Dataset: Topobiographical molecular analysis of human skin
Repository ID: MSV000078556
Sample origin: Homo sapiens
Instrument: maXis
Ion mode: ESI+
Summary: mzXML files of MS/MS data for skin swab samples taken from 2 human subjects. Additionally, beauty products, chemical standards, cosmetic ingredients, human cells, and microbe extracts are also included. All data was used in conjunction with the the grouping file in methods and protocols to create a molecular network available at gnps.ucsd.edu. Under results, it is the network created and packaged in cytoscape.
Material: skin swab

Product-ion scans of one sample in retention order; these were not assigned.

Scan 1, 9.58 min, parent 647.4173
```text
[101.0547, 8]
[135.0822, 16]
[139.0765, 14]
[154.0524, 8]
[163.0640, 12]
[167.0692, 9]
[169.0900, 9]
[191.0720, 9]
[213.0741, 29]
[214.0826, 13]
[220.0845, 8]
[230.1425, 8]
[231.1994, 10]
[253.0668, 13]
[254.0697, 13]
[261.1056, 8]
[309.1323, 15]
[311.1377, 8]
[311.2928, 12]
[337.1031, 100]
[338.1047, 9]
[341.2609, 14]
[356.2838, 9]
[381.2727, 8]
[383.2039, 17]
[385.2247, 10]
[386.2150, 9]
[455.2854, 10]
[455.3410, 22]
[456.3398, 8]
[483.2643, 8]
[501.3277, 9]
[510.9083, 8]
[553.3771, 8]
[581.5082, 9]
[602.3261, 8]
```

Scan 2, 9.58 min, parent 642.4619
```text
[105.0677, 6]
[117.0674, 8]
[123.0446, 6]
[133.0645, 13]
[135.0431, 11]
[135.0789, 14]
[149.0619, 8]
[153.0516, 8]
[161.0583, 27]
[163.0753, 19]
[167.0672, 12]
[177.0940, 6]
[179.0684, 10]
[181.0468, 20]
[189.0512, 20]
[207.0617, 18]
[213.0748, 11]
[222.1214, 6]
[235.0580, 29]
[253.0704, 62]
[254.0720, 22]
[309.1310, 100]
[310.1331, 32]
[325.1974, 6]
[327.1419, 52]
[328.1502, 13]
[383.2048, 77]
[384.2086, 37]
[385.2158, 6]
[439.2699, 24]
[455.3382, 13]
[495.3282, 32]
[496.3294, 11]
[510.3688, 7]
[551.3978, 8]
[625.4643, 10]
```

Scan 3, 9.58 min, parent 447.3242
```text
[107.9643, 7]
[121.0270, 7]
[145.1196, 5]
[149.0218, 100]
[150.0214, 6]
[156.0031, 7]
[192.9342, 6]
[195.1193, 5]
[265.2145, 7]
[309.2870, 5]
[321.1111, 4]
[365.1348, 15]
[381.2339, 6]
[399.0836, 5]
[399.2084, 6]
[433.2205, 4]
[444.3392, 10]
[445.3959, 5]
```

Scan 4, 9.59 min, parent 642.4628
```text
[121.0629, 6]
[133.0626, 10]
[135.0421, 8]
[135.0779, 6]
[139.0745, 14]
[153.0510, 12]
[161.0558, 13]
[163.0724, 27]
[167.0692, 8]
[179.0640, 10]
[181.0466, 26]
[181.0830, 6]
[191.0661, 6]
[192.0681, 6]
[207.0659, 22]
[213.0728, 25]
[235.0572, 31]
[253.0686, 100]
[254.0735, 9]
[309.1316, 87]
[310.1346, 21]
[311.1379, 7]
[326.2104, 7]
[327.1416, 61]
[328.1474, 13]
[341.2666, 8]
[383.2044, 79]
[384.2074, 29]
[439.2671, 47]
[440.2747, 9]
[455.3333, 34]
[456.3369, 6]
[495.3310, 27]
[551.3930, 15]
[552.3999, 9]
[625.4667, 9]
```

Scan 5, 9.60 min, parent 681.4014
```text
[123.0446, 3]
[177.0902, 2]
[177.1649, 2]
[179.0959, 2]
[235.2223, 2]
[298.7361, 4]
[337.1022, 47]
[337.3049, 2]
[338.1059, 14]
[339.1043, 4]
[339.3167, 2]
[347.2786, 3]
[365.1348, 100]
[366.1387, 26]
[367.1380, 6]
[368.1355, 2]
[383.1462, 2]
```

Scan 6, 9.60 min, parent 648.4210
```text
[115.1117, 4]
[117.0868, 4]
[123.0755, 4]
[133.0564, 4]
[134.0697, 4]
[135.1146, 4]
[137.0535, 4]
[139.0414, 4]
[139.0721, 9]
[140.0772, 4]
[164.0761, 5]
[165.0529, 4]
[167.0680, 7]
[168.0652, 4]
[173.1549, 4]
[195.0599, 4]
[213.0701, 11]
[214.0735, 4]
[233.1686, 4]
[310.1548, 4]
[310.8590, 4]
[311.1417, 4]
[325.2011, 5]
[337.1025, 100]
[338.1071, 9]
[353.2842, 5]
[353.3141, 4]
[423.1868, 4]
[455.3356, 4]
[456.3372, 15]
[457.3429, 4]
[535.3192, 5]
[629.5092, 4]
[645.1362, 4]
[645.4626, 4]
[645.5302, 5]
```

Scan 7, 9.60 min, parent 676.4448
```text
[91.0495, 3]
[95.0866, 3]
[101.0656, 3]
[105.0312, 4]
[117.0890, 2]
[121.0983, 2]
[125.0552, 3]
[173.1523, 4]
[177.0877, 18]
[178.0921, 4]
[179.0940, 2]
[191.1242, 2]
[253.0758, 3]
[255.1548, 3]
[272.1959, 3]
[281.2470, 2]
[283.1507, 3]
[283.2603, 7]
[288.2283, 2]
[299.2338, 3]
[310.2844, 3]
[323.2953, 2]
[337.1022, 53]
[337.3081, 9]
[338.1030, 9]
[338.3137, 6]
[365.1328, 100]
[366.1368, 21]
[377.1936, 5]
[378.1922, 4]
[465.3585, 4]
[465.4251, 3]
[537.4135, 4]
[659.4505, 4]
[660.5841, 2]
[674.5113, 3]
```

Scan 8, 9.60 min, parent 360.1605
```text
[105.0323, 32]
[106.0368, 5]
[163.0734, 100]
[164.0766, 11]
[165.0743, 3]
```

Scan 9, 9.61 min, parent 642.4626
```text
[105.0663, 24]
[109.0628, 19]
[121.0625, 12]
[123.0783, 15]
[133.0643, 11]
[135.0408, 16]
[135.0799, 23]
[139.0734, 25]
[161.0583, 41]
[163.0750, 31]
[179.0709, 20]
[181.0472, 45]
[181.0831, 16]
[189.0522, 17]
[207.0648, 47]
[208.0690, 12]
[213.0729, 43]
[225.0687, 14]
[235.0584, 62]
[236.0651, 13]
[253.0690, 90]
[309.1298, 93]
[310.1366, 33]
[326.1989, 12]
[327.1422, 84]
[328.1418, 39]
[383.2044, 100]
[384.2091, 38]
[439.2678, 72]
[440.2642, 16]
[455.3345, 42]
[456.3354, 15]
[495.3299, 34]
[496.3339, 21]
[551.3929, 36]
[625.4677, 14]
```

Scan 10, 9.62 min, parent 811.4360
```text
[95.0498, 7]
[100.0886, 8]
[105.0292, 8]
[142.0821, 7]
[173.1523, 6]
[177.0909, 12]
[189.1422, 6]
[208.0862, 6]
[243.1000, 6]
[253.1264, 6]
[253.1834, 7]
[254.1016, 12]
[270.9765, 6]
[283.2593, 14]
[284.2668, 12]
[298.2820, 7]
[302.1920, 7]
[339.1608, 7]
[357.2903, 6]
[365.1332, 100]
[366.1382, 22]
[401.2092, 7]
[407.2421, 7]
[421.2209, 6]
[423.2881, 6]
[469.2967, 6]
[483.3452, 6]
[511.2905, 6]
[658.1287, 6]
[752.5818, 6]
[807.6032, 6]
[808.6851, 11]
[808.8241, 7]
[809.5795, 7]
[809.6177, 13]
[809.6866, 11]
```

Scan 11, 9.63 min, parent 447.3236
```text
[97.9402, 3]
[107.9701, 3]
[121.0286, 12]
[121.0524, 3]
[122.0312, 3]
[141.1617, 3]
[148.9649, 3]
[149.0217, 100]
[150.0247, 13]
[151.0212, 3]
[155.1830, 4]
[167.0346, 5]
[192.9439, 3]
[211.1459, 3]
[226.9489, 3]
[238.9079, 3]
[243.9438, 2]
[275.1620, 4]
[293.8961, 3]
[299.1616, 3]
[309.2781, 4]
[310.2771, 2]
[313.0572, 3]
[365.1371, 5]
[381.2694, 4]
[405.3593, 5]
[433.2282, 3]
[445.0771, 3]
[445.2385, 3]
```

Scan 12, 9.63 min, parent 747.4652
```text
[104.0555, 17]
[105.0692, 17]
[115.1074, 15]
[133.1030, 16]
[154.1240, 15]
[159.0757, 15]
[177.0485, 15]
[177.0919, 20]
[188.0745, 17]
[191.1874, 17]
[205.0857, 100]
[223.0932, 16]
[233.0801, 17]
[243.1706, 15]
[251.0896, 17]
[252.0899, 15]
[269.1001, 34]
[270.1023, 27]
[271.1056, 32]
[284.1485, 20]
[291.2164, 26]
[292.0924, 15]
[305.1645, 19]
[309.2780, 32]
[333.0918, 15]
[365.1383, 25]
[406.1383, 15]
[424.2744, 15]
[554.3755, 24]
[555.3726, 19]
[666.5150, 18]
[744.3832, 16]
[744.5431, 89]
[745.4055, 15]
[745.4699, 19]
[745.5554, 75]
```

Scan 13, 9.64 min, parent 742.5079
```text
[119.0527, 9]
[121.0677, 9]
[144.0534, 8]
[148.0805, 8]
[159.0781, 8]
[161.0978, 8]
[177.0890, 17]
[187.0767, 9]
[189.0865, 9]
[205.0835, 64]
[206.0862, 11]
[214.1524, 12]
[223.0920, 17]
[233.0803, 22]
[251.0894, 100]
[269.0992, 68]
[270.1000, 16]
[271.1053, 9]
[291.1486, 9]
[309.2762, 11]
[311.1026, 12]
[381.2252, 36]
[382.2256, 17]
[420.2973, 8]
[423.2386, 17]
[441.2523, 21]
[463.2271, 12]
[493.3488, 11]
[494.3504, 17]
[547.4035, 8]
[550.4065, 12]
[553.3719, 39]
[554.3759, 20]
[665.4964, 18]
[666.4961, 16]
[727.5401, 10]
```

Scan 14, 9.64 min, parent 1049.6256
```text
[129.0546, 89]
[197.1100, 50]
[215.1223, 58]
[242.8421, 50]
[261.1249, 50]
[298.7456, 74]
[356.2800, 53]
[563.3358, 37]
[706.4119, 58]
[709.4156, 60]
[710.4177, 39]
[740.4031, 55]
[777.4675, 45]
[871.7238, 50]
[923.5324, 37]
[924.5314, 100]
[925.5389, 45]
[984.9370, 55]
[997.0036, 55]
[1045.8057, 50]
[1046.7285, 58]
[1046.7938, 60]
```

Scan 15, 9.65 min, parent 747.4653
```text
[121.0567, 17]
[123.9349, 18]
[132.0835, 18]
[133.0678, 20]
[133.1005, 35]
[134.0996, 21]
[147.0781, 36]
[159.0783, 29]
[161.0956, 25]
[177.0845, 20]
[187.0761, 29]
[205.0845, 100]
[223.0988, 35]
[225.1540, 18]
[229.1151, 18]
[233.0774, 46]
[251.0883, 98]
[252.0921, 62]
[269.1026, 18]
[269.7079, 18]
[312.1223, 22]
[351.1063, 21]
[352.1799, 20]
[367.1506, 18]
[381.2310, 31]
[382.2268, 38]
[383.2372, 23]
[461.8545, 18]
[463.2306, 39]
[524.7018, 18]
[666.5081, 18]
[743.5194, 32]
[743.5698, 24]
[744.3229, 24]
[744.5353, 62]
[745.5389, 25]
```

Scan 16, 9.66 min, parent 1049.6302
```text
[129.0552, 73]
[179.1019, 88]
[486.7976, 64]
[495.2888, 64]
[563.3514, 85]
[705.4661, 70]
[709.4078, 45]
[711.4193, 58]
[777.4680, 100]
[923.5628, 85]
[924.5417, 48]
[924.6003, 39]
[997.6122, 73]
[1045.7292, 82]
[1046.7329, 73]
```

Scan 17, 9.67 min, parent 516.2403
```text
[105.0318, 16]
[106.0355, 5]
[123.0435, 2]
[123.9394, 2]
[147.1143, 3]
[158.9621, 3]
[169.1107, 3]
[175.0138, 2]
[177.0888, 100]
[178.0919, 9]
[178.8839, 2]
[201.0879, 2]
[226.9506, 2]
[243.9401, 3]
[245.1433, 2]
[323.1558, 2]
[337.1572, 2]
[359.2697, 2]
[365.1243, 3]
[365.1801, 3]
[377.1919, 17]
[378.1944, 6]
[429.3471, 2]
[431.7852, 2]
[459.8232, 2]
[470.3434, 2]
[495.8274, 3]
[499.2368, 4]
[513.3972, 2]
```

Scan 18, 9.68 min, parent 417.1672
```text
[111.0442, 17]
[171.1345, 13]
[249.1063, 16]
[255.1674, 15]
[273.0225, 30]
[277.9193, 19]
[330.1844, 25]
[401.2146, 100]
[402.2218, 17]
[414.3336, 15]
[415.4040, 20]
```

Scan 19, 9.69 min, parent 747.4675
```text
[131.0856, 22]
[139.1141, 12]
[159.0803, 14]
[177.0888, 18]
[187.0706, 33]
[188.0790, 21]
[189.0870, 25]
[192.0957, 14]
[205.0849, 16]
[206.0922, 17]
[209.0767, 14]
[215.0680, 28]
[223.0917, 18]
[233.0790, 26]
[233.1686, 12]
[234.1441, 18]
[251.0885, 43]
[263.1750, 14]
[269.0988, 67]
[270.1007, 24]
[271.1027, 16]
[309.2833, 17]
[310.2783, 22]
[330.1338, 13]
[381.2220, 19]
[403.2109, 21]
[460.2653, 16]
[515.3340, 24]
[521.2194, 12]
[522.2230, 20]
[572.3851, 18]
[743.5170, 18]
[744.0321, 12]
[744.3875, 25]
[744.5358, 100]
[745.5423, 59]
```

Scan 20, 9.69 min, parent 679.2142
```text
[177.0869, 2]
[283.2561, 4]
[284.2646, 2]
[324.2969, 2]
[337.1023, 54]
[338.1031, 8]
[361.9238, 2]
[365.1344, 100]
[366.1369, 18]
[367.1377, 6]
[460.0022, 2]
```

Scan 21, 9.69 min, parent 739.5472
```text
[159.0789, 12]
[187.0726, 11]
[188.1373, 7]
[189.1236, 11]
[205.0849, 13]
[215.0665, 10]
[216.1360, 7]
[223.0933, 13]
[232.1315, 9]
[233.0785, 25]
[235.1471, 6]
[244.1317, 11]
[251.0904, 21]
[260.1223, 7]
[269.0993, 100]
[270.1050, 7]
[272.1233, 8]
[308.1492, 18]
[309.1420, 13]
[311.1091, 6]
[326.1565, 7]
[348.1447, 11]
[381.2258, 29]
[382.2289, 12]
[404.2015, 10]
[420.2951, 7]
[438.2844, 18]
[493.3482, 11]
[550.4049, 17]
[551.4138, 7]
[553.3715, 14]
[662.5230, 7]
[665.4922, 14]
[666.4888, 7]
[737.3042, 8]
[737.5771, 15]
```

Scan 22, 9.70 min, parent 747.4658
```text
[111.0441, 12]
[117.0867, 10]
[131.0821, 10]
[159.0804, 17]
[161.0926, 9]
[177.0912, 10]
[178.0949, 8]
[187.0713, 23]
[188.0750, 12]
[189.0892, 7]
[203.0973, 8]
[205.0845, 28]
[216.0737, 7]
[233.0788, 27]
[244.1318, 10]
[251.0365, 12]
[251.0896, 21]
[263.1365, 11]
[269.0995, 35]
[270.0993, 28]
[271.1000, 10]
[309.2727, 11]
[311.2900, 7]
[331.7322, 7]
[348.2423, 8]
[365.1376, 15]
[381.2227, 10]
[466.3216, 8]
[515.3385, 9]
[516.3301, 14]
[521.2244, 7]
[597.8207, 7]
[667.5121, 8]
[744.3862, 8]
[744.5359, 100]
[745.5450, 36]
```

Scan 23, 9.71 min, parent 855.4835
```text
[101.0563, 40]
[105.0316, 40]
[123.0430, 27]
[123.1195, 18]
[125.0595, 18]
[177.0882, 27]
[178.0886, 31]
[187.0724, 17]
[257.2475, 18]
[311.2882, 61]
[312.2964, 81]
[313.2927, 17]
[324.1428, 17]
[327.7609, 19]
[337.1100, 17]
[345.1364, 26]
[347.2153, 20]
[352.1750, 17]
[365.1241, 19]
[377.1982, 30]
[423.1992, 27]
[425.2411, 18]
[479.3445, 29]
[512.4005, 39]
[515.4072, 18]
[545.2416, 56]
[599.2891, 31]
[643.4350, 19]
[686.6981, 18]
[733.4851, 27]
[770.0143, 19]
[781.5713, 31]
[851.5667, 100]
[852.5712, 40]
[852.7906, 19]
[853.6068, 24]
```

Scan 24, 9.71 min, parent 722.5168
```text
[117.0917, 33]
[173.1521, 48]
[208.1271, 23]
[233.1749, 22]
[250.1343, 28]
[269.1006, 21]
[283.2625, 100]
[284.2668, 30]
[298.2817, 16]
[298.7345, 15]
[308.1445, 31]
[309.2780, 19]
[320.7370, 17]
[337.1042, 54]
[340.2106, 21]
[345.1252, 15]
[365.1349, 34]
[378.1941, 15]
[380.2831, 17]
[381.1051, 40]
[382.1070, 24]
[407.3008, 17]
[408.2001, 19]
[415.9367, 17]
[599.2773, 19]
[629.5562, 17]
[643.5107, 16]
[714.0471, 24]
[714.5330, 17]
[715.0458, 23]
[716.5121, 26]
[719.8760, 17]
[720.6356, 62]
```

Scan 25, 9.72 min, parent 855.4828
```text
[105.0330, 48]
[111.0420, 20]
[147.1166, 26]
[172.1620, 25]
[177.0894, 82]
[178.0911, 54]
[243.9411, 26]
[265.9627, 21]
[271.1627, 25]
[283.2596, 30]
[284.2689, 24]
[301.2212, 21]
[309.2762, 21]
[311.2885, 56]
[312.3050, 22]
[328.7550, 24]
[337.0928, 27]
[345.1371, 56]
[369.1467, 36]
[399.1788, 24]
[435.9218, 22]
[444.3279, 21]
[480.3268, 21]
[508.8113, 22]
[521.2026, 38]
[537.3245, 25]
[545.2380, 33]
[578.2843, 26]
[660.4915, 25]
[667.4485, 22]
[712.5087, 23]
[783.7236, 22]
[851.4829, 25]
[851.5729, 100]
[852.5794, 66]
[853.6176, 34]
```

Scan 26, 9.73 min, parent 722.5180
```text
[115.1137, 29]
[117.0886, 45]
[173.1543, 55]
[177.0908, 46]
[231.1850, 33]
[233.1748, 30]
[283.2607, 100]
[284.2626, 35]
[285.2672, 29]
[308.1479, 26]
[337.1064, 29]
[345.1308, 26]
[365.1348, 33]
[379.1394, 19]
[381.1108, 59]
[382.1094, 24]
[446.3275, 19]
[599.2684, 21]
[705.0433, 19]
[714.5455, 24]
[719.5278, 36]
[720.5346, 34]
[720.6264, 48]
```

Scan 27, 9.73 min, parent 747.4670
```text
[95.0904, 14]
[99.0471, 13]
[133.0632, 14]
[133.0907, 14]
[160.0855, 13]
[161.0593, 22]
[161.0938, 31]
[177.0895, 30]
[187.0733, 34]
[189.0918, 19]
[204.1526, 16]
[205.0857, 21]
[215.0704, 18]
[216.0679, 15]
[233.0795, 33]
[234.0861, 24]
[248.1373, 18]
[251.0892, 23]
[269.1002, 25]
[271.0940, 15]
[305.1762, 21]
[309.2726, 28]
[352.2159, 15]
[359.2166, 15]
[381.2189, 16]
[396.3333, 15]
[403.2196, 23]
[457.3533, 15]
[489.0414, 15]
[515.3336, 25]
[669.5767, 14]
[684.5219, 14]
[744.3936, 27]
[744.5358, 100]
[745.3858, 19]
[745.5406, 71]
```

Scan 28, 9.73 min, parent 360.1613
```text
[105.0318, 27]
[106.0348, 3]
[163.0739, 100]
[164.0766, 17]
```

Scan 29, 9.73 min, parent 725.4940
```text
[115.1089, 24]
[117.0910, 13]
[173.1494, 12]
[214.1580, 9]
[225.1061, 9]
[231.1893, 11]
[269.7110, 9]
[298.7419, 10]
[313.1906, 14]
[320.9612, 9]
[337.1045, 57]
[338.1050, 17]
[340.2340, 10]
[365.1296, 22]
[366.1386, 13]
[381.1078, 16]
[382.1158, 13]
[384.1232, 9]
[387.2717, 11]
[503.3547, 15]
[685.4153, 9]
[714.5340, 16]
[717.2535, 10]
[721.3160, 29]
[722.3235, 75]
[722.5502, 100]
[722.6374, 11]
[723.0518, 99]
[723.2113, 15]
[723.3224, 26]
[723.5543, 60]
```

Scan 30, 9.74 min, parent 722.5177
```text
[115.1098, 28]
[117.0910, 33]
[123.9371, 21]
[173.1516, 28]
[175.1281, 38]
[214.1494, 21]
[251.0922, 26]
[252.0992, 23]
[262.1860, 20]
[283.2601, 100]
[284.2623, 24]
[337.1016, 40]
[345.1304, 28]
[347.2821, 23]
[366.1412, 28]
[381.1066, 72]
[561.4329, 20]
[685.4285, 25]
[714.0413, 41]
[714.5419, 26]
[714.8969, 21]
[716.5049, 32]
[719.5877, 20]
[719.8546, 24]
[719.9826, 25]
[720.6291, 81]
```
